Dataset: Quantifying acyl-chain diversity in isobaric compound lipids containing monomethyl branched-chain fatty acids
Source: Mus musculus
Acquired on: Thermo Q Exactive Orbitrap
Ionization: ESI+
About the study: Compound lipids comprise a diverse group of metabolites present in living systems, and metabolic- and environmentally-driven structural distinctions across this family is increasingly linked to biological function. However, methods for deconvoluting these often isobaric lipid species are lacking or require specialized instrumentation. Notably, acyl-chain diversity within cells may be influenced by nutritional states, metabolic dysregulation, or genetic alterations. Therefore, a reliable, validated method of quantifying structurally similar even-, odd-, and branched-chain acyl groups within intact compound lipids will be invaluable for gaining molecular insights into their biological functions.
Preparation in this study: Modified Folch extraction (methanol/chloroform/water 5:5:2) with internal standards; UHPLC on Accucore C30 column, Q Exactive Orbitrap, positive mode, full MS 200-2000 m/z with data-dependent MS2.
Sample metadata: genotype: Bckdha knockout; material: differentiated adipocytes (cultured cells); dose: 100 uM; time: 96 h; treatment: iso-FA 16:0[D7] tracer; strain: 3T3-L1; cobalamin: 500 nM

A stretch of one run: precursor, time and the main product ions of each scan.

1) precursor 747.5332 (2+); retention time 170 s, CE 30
STRONG:
103.0751 133.0857 145.1218 147.1013 159.1377
MEDIUM:
177.1119 189.1482 191.1276 203.1633 205.1440

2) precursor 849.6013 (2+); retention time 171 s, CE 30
STRONG:
133.0857 147.1008 159.1372 191.1273
MEDIUM:
145.1217 177.1113 203.1626 205.1420 813.3243 1081.9813

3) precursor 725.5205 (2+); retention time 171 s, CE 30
STRONG:
103.0752 133.0857 145.1215 147.1013 159.1372
MEDIUM:
101.0597 101.0959 131.1066 189.1491 191.1273

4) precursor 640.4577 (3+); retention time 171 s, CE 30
STRONG:
133.0856 147.1006
MEDIUM:
145.1213 159.1369 161.1167 177.1121 191.1273 203.1638 205.1421 1856.3357

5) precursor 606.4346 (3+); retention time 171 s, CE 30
STRONG:
133.0856 147.1014 191.1274
MEDIUM:
131.1060 145.1219 159.1368 177.1118 203.1623 205.1422 1228.8834

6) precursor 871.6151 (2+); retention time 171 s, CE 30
STRONG:
133.0854 147.1008 159.1370
MEDIUM:
145.1218 191.1273 455.8302 1081.5518 1298.9451 1411.2760 1510.8230

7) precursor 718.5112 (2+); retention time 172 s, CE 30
STRONG:
103.0751 133.0857 159.1379
MEDIUM:
101.0595 101.0954 117.0910 131.1067 145.1220 147.1015 191.1275

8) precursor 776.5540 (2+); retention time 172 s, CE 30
STRONG:
133.0857 145.1217 147.1002 159.1378
MEDIUM:
115.1107 131.1062 161.1162 177.1110 191.1265 203.1636

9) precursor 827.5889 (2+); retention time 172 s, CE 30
STRONG:
133.0857 147.1003 159.1369
MEDIUM:
145.1213 177.1110 191.1274 203.1637 451.4163 696.9042 1344.4023

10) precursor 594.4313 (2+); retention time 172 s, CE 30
STRONG:
89.0596
MEDIUM:
87.0438 101.0596 101.0959 103.0751 133.0855 145.1218 147.1018 159.1376 191.1276

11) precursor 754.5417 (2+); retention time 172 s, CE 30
STRONG:
133.0859 145.1219 147.1013 159.1379
MEDIUM:
129.0910 131.1069 177.1129 191.1277 203.1648 205.1431

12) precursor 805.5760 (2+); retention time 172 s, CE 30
STRONG:
133.0857 145.1218 147.1016 159.1375
MEDIUM:
115.1112 177.1111 191.1276 203.1636 205.1419 1536.2369
